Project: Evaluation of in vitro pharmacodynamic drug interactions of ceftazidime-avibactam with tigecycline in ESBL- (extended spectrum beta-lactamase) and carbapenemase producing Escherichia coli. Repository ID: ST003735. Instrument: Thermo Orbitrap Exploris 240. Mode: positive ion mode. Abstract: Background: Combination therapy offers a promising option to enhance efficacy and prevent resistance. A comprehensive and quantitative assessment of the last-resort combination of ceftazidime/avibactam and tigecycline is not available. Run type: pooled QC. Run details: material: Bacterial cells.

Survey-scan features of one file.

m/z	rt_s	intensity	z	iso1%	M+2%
571.2648	464	1.9e6	1	27	-
303.2023	464	1.7e6	1	13	-
427.2546	464	1.6e6	1	17	-
328.1264	464	1.2e6	1	20	-
471.2556	464	9.4e5	1	23	-
233.0952	464	7.5e5	-	-	-
190.0530	464	6.5e5	-	-	-
273.0876	464	6.1e5	-	-	-
589.3656	464	6.0e5	1	26	-
500.3548	465	1.4e6	1	28	-
447.2443	465	1.3e6	1	21	-
373.2077	465	7.0e5	-	-	-
740.3924	465	6.7e5	1	33	-
225.0979	466	5.9e6	1	11	-
173.1282	466	2.5e6	1	8	-
554.2921	466	1.6e6	-	-	-
721.3865	466	6.3e5	1	50	-
122.0810	466	3.8e6	-	-	-
201.1231	466	1.8e6	1	16	-
462.1978	466	1.0e6	-	-	-
215.1268	466	9.8e5	-	-	-
277.0848	467	1.2e6	-	-	-
300.2026	467	1.1e6	1	18	-
143.0813	467	1.1e6	-	-	-
272.1965	468	2.8e6	-	-	-
400.2075	468	1.7e6	1	18	23
199.1075	468	1.5e6	1	8	-
555.3855	468	1.4e6	1	31	-
173.0918	468	8.2e5	-	-	-
454.2656	468	5.5e5	-	-	-
259.1530	469	8.6e5	-	-	-
452.1901	469	8.6e5	1	24	-
570.3237	470	4.0e6	1	27	-
246.1446	470	1.5e6	1	14	-
157.0969	470	6.8e5	-	-	-
129.1020	470	6.5e5	-	-	-
364.1975	471	9.7e5	1	21	-
424.2075	471	6.1e5	1	23	-
230.1497	472	3.8e6	1	13	-
359.2649	472	2.7e6	1	22	-
341.1816	472	2.5e6	1	17	-
120.0806	472	1.8e6	-	-	-
271.1528	472	7.0e5	-	-	-
182.0810	473	3.2e6	-	-	-
222.0758	473	1.8e6	1	17	-
302.1707	473	1.4e6	1	9	-
572.3289	473	6.2e5	1	26	-
483.2920	474	6.2e6	1	20	3
398.1685	474	7.8e5	1	17	-
412.1823	474	6.3e5	1	19	-
148.0966	474	5.5e5	-	-	-
428.2136	475	2.6e6	1	19	-
719.4174	475	9.7e5	1	32	-
213.1596	475	6.7e5	-	-	-
260.1602	475	5.9e5	-	-	-
546.3128	476	1.1e6	1	23	-
778.4078	476	7.6e5	1	45	14
305.1340	476	7.4e5	1	17	-
352.1535	476	5.6e5	-	-	-
143.1177	477	7.7e5	-	-	-
405.2129	477	3.6e6	1	23	-
879.4552	477	1.4e6	1	40	14
320.1812	477	1.3e6	1	8	-
227.6546	477	8.4e5	2	29	-
245.1493	477	5.4e5	-	-	-
275.2074	478	2.5e6	-	-	-
598.3300	478	1.2e6	1	28	8
378.1692	478	7.0e5	1	18	-
206.1021	478	5.9e5	-	-	-
122.0810	479	4.0e6	-	-	-
277.1179	479	2.5e6	1	16	-
175.1075	480	5.4e6	1	6	-
357.2129	480	3.2e6	1	18	-
290.1707	480	2.5e6	1	14	-
535.2504	480	2.2e6	1	30	-
336.1585	480	9.8e5	-	-	-
129.1021	480	8.7e5	-	-	-
674.3497	480	6.4e5	1	38	-
332.1813	480	5.5e5	-	-	-
192.0864	481	5.1e6	1	6	-
345.1845	481	7.2e5	-	-	-
424.2074	481	6.6e5	-	-	-
344.1449	481	5.6e5	-	-	-
217.0817	482	3.9e6	1	11	-
385.1238	482	1.6e6	1	25	-
341.1338	482	8.6e5	-	-	-
713.0657	483	1.0e6	1	8	62
338.0499	483	9.2e5	-	-	-
74.0599	483	8.3e5	-	-	-
711.0687	483	8.0e5	1	11	-
340.0469	483	6.8e5	-	-	-
70.0637	483	5.8e5	-	-	-
285.0467	484	7.6e5	-	-	-
182.0810	485	2.7e6	-	-	-
263.1386	487	1.9e6	1	15	-
305.1340	488	4.1e6	1	15	-
277.0849	488	3.8e6	1	10	5
166.0861	488	3.1e6	-	-	-
292.1288	488	6.0e5	-	-	-
130.0497	488	1.7e6	1	6	-
185.0919	488	1.0e6	1	10	-
257.1494	488	7.9e5	1	13	-
258.1082	489	1.3e6	1	13	-
359.2649	489	9.3e5	-	-	-
229.1180	489	6.4e5	1	10	-
400.2075	489	5.8e5	1	20	-
253.1180	490	2.8e6	1	12	-
150.0581	490	2.1e6	-	-	-
199.1075	490	6.5e5	-	-	-
447.2444	490	5.6e5	1	22	-
243.1337	491	5.8e6	1	11	-
269.1605	491	4.9e6	1	13	-
72.0806	491	3.7e6	-	-	-
230.1497	491	2.4e6	1	11	-
174.0871	491	1.5e6	-	-	-
249.0901	491	1.4e6	1	11	-
169.0970	491	1.1e6	-	-	-
190.1265	491	1.0e6	-	-	-
401.2867	491	9.6e5	-	-	-
320.1812	491	8.2e5	1	14	-
531.2766	491	8.2e5	1	21	-
267.1084	491	6.9e5	-	-	-
207.0796	491	6.6e5	-	-	-
410.2030	492	8.3e5	-	-	-
291.0971	492	6.6e5	-	-	-
263.0975	494	1.5e6	1	11	-
297.1894	494	9.8e5	-	-	-
299.9594	494	8.6e5	-	-	-
233.0869	494	6.1e5	-	-	-
82.9447	495	4.5e6	-	-	-
174.0136	495	3.8e6	1	5	-
546.8303	495	3.1e6	1	8	-
184.9795	495	1.1e6	-	-	-
242.0009	495	5.9e5	-	-	-
692.8333	496	4.3e6	1	15	33
294.9385	496	3.7e6	-	-	-
422.8815	496	3.6e6	1	8	-
760.8206	496	2.8e6	-	-	-
614.8173	496	2.5e6	-	-	-
354.8942	496	2.3e6	-	-	-
682.8046	496	2.0e6	1	11	62
750.7918	496	1.5e6	1	14	61
616.8143	496	1.5e6	-	-	-
296.0089	496	1.5e6	-	-	-
162.0499	496	1.4e6	-	-	-
284.9097	496	1.3e6	-	-	-
818.7791	496	9.5e5	-	-	-
210.0499	496	6.4e5	-	-	-
298.0245	496	5.7e5	-	-	-
886.7665	496	5.2e5	-	-	-
624.8461	497	5.6e6	1	9	34
702.8622	497	4.7e6	1	13	4
770.8493	497	3.1e6	1	17	6
838.8365	497	1.8e6	-	-	-
762.8176	497	9.3e5	1	17	-
896.7951	497	6.7e5	-	-	-
828.8079	498	2.0e6	1	18	33
176.0656	498	1.6e6	-	-	-
64.0156	498	1.5e6	-	-	-
160.0343	499	3.6e6	1	6	-
82.9448	499	3.4e6	-	-	-
820.7763	499	6.8e5	-	-	-
194.0220	499	6.2e5	-	-	-
421.8879	499	6.1e5	-	-	-
312.0402	500	5.4e5	-	-	-
478.8431	500	3.7e6	1	7	54
548.8271	500	1.9e6	-	-	-
604.7886	500	1.3e6	-	-	-
395.0773	500	1.3e6	1	15	-
606.7855	500	1.0e6	-	-	-
672.7760	500	9.9e5	-	-	-
674.7729	500	9.4e5	-	-	-
740.7632	500	6.8e5	-	-	-
463.0646	500	6.2e5	-	-	-
410.8558	501	4.6e6	1	5	68
342.8683	501	2.3e6	1	5	69
468.8142	501	2.0e6	-	-	-
327.0899	501	1.9e6	1	12	-
470.8112	501	1.7e6	-	-	-
536.8014	501	1.6e6	-	-	-
538.7984	501	1.4e6	-	-	-
596.7567	501	1.0e6	-	-	-
664.7439	501	8.0e5	-	-	-
594.7598	501	7.1e5	-	-	-
274.8809	501	6.2e5	-	-	-
373.0954	501	6.1e5	-	-	-
472.8081	501	6.0e5	-	-	-
662.7471	501	5.9e5	-	-	-
148.9351	501	5.6e5	-	-	-
414.8498	501	5.6e5	-	-	-
732.7315	501	5.5e5	-	-	-
319.1712	501	5.5e5	-	-	-
598.7538	501	5.4e5	-	-	-
206.8937	502	2.9e6	-	-	-
400.8270	502	2.6e6	-	-	-
402.8240	502	2.5e6	-	-	-
208.8907	502	2.2e6	-	-	-
392.7952	502	1.9e6	-	-	-
390.7981	502	1.5e6	-	-	-
460.7825	502	1.5e6	-	-	-
528.7697	502	1.3e6	-	-	-
445.2504	502	1.1e6	1	17	-
458.7855	502	1.0e6	-	-	-
332.8395	502	9.9e5	-	-	-
526.7727	502	9.8e5	-	-	-
334.8366	502	9.6e5	-	-	-
404.8210	502	8.3e5	-	-	-
423.2686	502	8.3e5	1	17	-
479.2347	502	8.1e5	1	20	-
448.7567	502	7.5e5	-	-	-
586.7281	502	7.5e5	-	-	-
520.7380	502	7.1e5	-	-	-
462.7795	502	7.0e5	-	-	-
516.7439	502	6.7e5	-	-	-
457.2528	502	6.7e5	-	-	-
654.7154	502	6.2e5	-	-	-
530.7666	502	5.9e5	-	-	-
644.6864	502	5.4e5	-	-	-
380.7694	502	5.2e5	-	-	-
305.1080	503	3.9e6	1	13	-
385.0485	503	1.3e6	1	14	32
324.8078	503	1.2e6	-	-	-
450.7537	503	1.1e6	-	-	-
196.8648	503	1.0e6	-	-	-
518.7409	503	9.5e5	-	-	-
440.7249	503	8.5e5	-	-	-
394.7923	503	8.5e5	-	-	-
382.7664	503	8.3e5	-	-	-
254.8234	503	7.7e5	-	-	-
322.8107	503	7.7e5	-	-	-
576.6994	503	6.7e5	-	-	-
508.7121	503	6.6e5	-	-	-
442.7220	503	6.4e5	-	-	-
452.7508	503	6.2e5	-	-	-
326.8048	503	5.9e5	-	-	-
500.6805	503	5.8e5	-	-	-
314.7790	504	1.2e6	-	-	-
430.6962	504	1.1e6	-	-	-
198.8619	504	9.9e5	-	-	-
432.6932	504	9.9e5	-	-	-
256.8204	504	9.4e5	-	-	-
316.7760	504	8.6e5	-	-	-
363.0666	504	8.5e5	1	14	38
434.6902	504	5.5e5	-	-	-
443.0070	504	5.3e5	-	-	-
312.7819	505	6.9e5	-	-	-
230.1496	506	3.6e6	1	11	-
242.1497	508	9.6e5	1	13	-
70.0650	509	4.9e6	-	-	-
86.0963	509	4.2e6	-	-	-
72.0806	509	3.7e6	-	-	-
164.9203	509	1.6e6	-	-	-
313.1243	509	1.3e6	1	14	-
247.1083	509	9.4e5	-	-	-
435.2710	509	8.5e5	1	22	-
319.1712	509	6.1e5	-	-	-
263.0976	510	2.3e6	1	9	-
297.1893	510	9.5e5	1	15	-
331.0849	510	8.1e5	-	-	-
352.1534	510	6.6e5	1	16	-
381.1118	510	5.4e5	-	-	-
261.0456	511	9.1e5	-	-	-
142.9383	511	8.3e5	-	-	-
320.1189	511	9.4e5	1	12	-
401.1768	511	8.3e5	1	16	-
291.0925	511	7.6e5	1	13	-
70.0650	512	5.0e6	-	-	-
175.1075	512	2.9e6	-	-	-
379.1949	512	2.1e6	1	19	-
219.0714	512	9.1e5	-	-	-
501.2662	512	5.5e5	1	29	-
129.1020	512	5.4e5	-	-	-
276.1550	513	3.6e6	1	12	-
298.1370	513	3.0e6	1	14	-
403.1754	513	1.3e6	1	21	-
173.1282	513	1.1e6	1	12	-
72.0806	514	4.2e6	-	-	-
194.1021	514	8.7e5	-	-	-
351.1660	514	7.4e5	1	22	-
228.1704	514	6.9e5	-	-	-
373.1479	514	5.3e5	1	24	-
364.1975	515	5.9e5	1	18	-
122.0810	516	5.3e6	-	-	-
291.1424	517	6.2e6	-	-	-
86.0963	517	5.6e6	-	-	-
166.0860	517	5.3e6	-	-	-
175.1075	517	4.0e6	-	-	-
289.0903	517	1.2e6	1	16	-
203.1388	517	5.8e5	-	-	-
221.0030	517	5.6e5	-	-	-
317.1815	518	7.5e5	-	-	-
436.1798	518	6.2e5	1	22	-
325.1477	518	5.7e5	-	-	-
241.1155	518	5.3e5	-	-	-
150.0581	519	4.0e6	-	-	-
317.1103	519	1.4e6	1	15	-
458.3331	519	1.0e6	1	26	-
188.1108	520	6.2e6	1	4	-
166.0860	520	5.6e6	-	-	-
133.0316	520	9.2e5	-	-	-
610.3185	521	5.4e5	-	-	-
132.0653	522	2.0e6	-	-	-
401.2866	523	4.3e6	1	21	3
269.1507	523	1.1e6	-	-	-
167.0894	523	5.7e5	-	-	-
269.1477	523	5.5e5	-	-	-
559.2955	523	5.2e5	-	-	-
275.2073	524	4.1e6	-	-	-
150.0581	524	3.9e6	-	-	-
292.1457	524	8.7e5	-	-	-
296.1353	524	6.8e5	-	-	-
227.6547	524	6.3e5	2	39	-
499.2505	524	5.5e5	1	26	40
270.1577	525	2.9e6	1	7	-
445.2289	525	1.0e6	1	20	-
459.2555	525	9.5e5	1	20	-
110.0703	525	7.1e5	-	-	-
447.2444	525	6.9e5	1	22	-
223.1550	525	6.4e5	-	-	-
110.0689	525	5.6e5	-	-	-
72.0806	527	5.8e6	1	6	-
251.1500	527	1.8e6	-	-	-
276.1372	527	1.4e6	-	-	-
226.1548	527	8.6e5	-	-	-
391.2369	527	7.6e5	1	30	-
364.1612	528	2.3e6	1	21	103
100.0755	528	5.3e5	-	-	-
150.0581	529	3.8e6	-	-	-
215.1388	529	3.5e6	-	-	-
268.1266	529	1.0e6	-	-	-
346.1968	529	9.2e5	-	-	-
282.1420	529	6.0e5	-	-	-
260.1602	530	3.5e6	1	10	-
332.1812	530	2.5e6	1	17	-
354.1631	530	1.3e6	1	12	-
120.0806	530	1.3e6	1	14	-
201.1232	530	1.3e6	-	-	-
86.0599	530	9.4e5	-	-	-
246.1445	530	8.3e5	-	-	-
166.0860	531	5.5e6	-	-	-
145.0969	531	9.1e5	-	-	-
233.1494	531	7.9e5	-	-	-
424.2073	531	7.1e5	-	-	-
217.1544	531	6.2e5	-	-	-
393.1800	532	3.6e6	1	17	-
269.1105	532	1.9e6	1	9	-
415.1618	532	1.5e6	1	15	-
197.0894	532	1.5e6	-	-	-
216.1340	532	1.1e6	-	-	-
558.2871	532	6.4e5	-	-	-
414.1979	533	3.6e6	1	15	-
192.0864	533	1.9e6	1	8	-
285.1666	533	1.2e6	-	-	-
289.1867	533	1.1e6	1	18	-
263.1386	533	6.2e5	-	-	-
112.0756	533	5.3e5	-	-	-
245.1375	534	8.5e5	-	-	-
133.1050	534	7.9e5	-	-	-
431.2496	534	6.6e5	-	-	-
123.0843	534	2.8e6	-	-	-
159.1126	534	1.6e6	-	-	-
339.1660	534	1.5e6	1	21	-
410.1917	534	8.3e5	1	21	-
541.3448	534	6.6e5	-	-	-
253.1180	535	4.8e6	1	13	-
72.0806	535	3.7e6	-	-	-
227.1000	535	2.9e6	1	8	-
317.1815	535	1.0e6	-	-	-
182.0809	535	1.0e6	-	-	-
272.1602	535	9.0e5	-	-	-
94.0619	535	7.4e5	-	-	-
261.1372	535	6.9e5	-	-	-
521.2810	536	3.0e6	1	26	-
299.0999	536	1.1e6	-	-	-
281.1128	536	9.3e5	-	-	-
261.1534	536	9.2e5	-	-	-
261.1350	536	9.0e5	-	-	-
148.0602	536	9.0e5	-	-	-
490.2582	536	8.7e5	-	-	-
592.3180	536	7.1e5	-	-	-
276.2106	536	6.1e5	-	-	-
559.3803	537	2.6e6	1	32	-
511.2365	537	1.2e6	1	21	-
354.1631	537	1.2e6	-	-	-
251.1406	538	3.9e6	-	-	-
488.2861	538	3.2e6	1	30	-
250.1442	538	1.2e6	-	-	-
228.4152	538	5.9e5	-	-	-
370.1578	538	5.9e5	-	-	-
176.0915	539	1.6e6	-	-	-
332.3307	539	1.4e6	-	-	-
426.2455	539	1.0e6	-	-	-
360.2618	539	1.0e6	-	-	-
359.2797	539	8.3e5	-	-	-
122.0627	540	5.7e6	-	-	-
443.2241	540	2.0e6	-	-	-
348.1761	540	1.5e6	-	-	-
393.2491	540	1.1e6	-	-	-
304.2994	540	1.1e6	-	-	-
291.0972	540	8.4e5	-	-	-
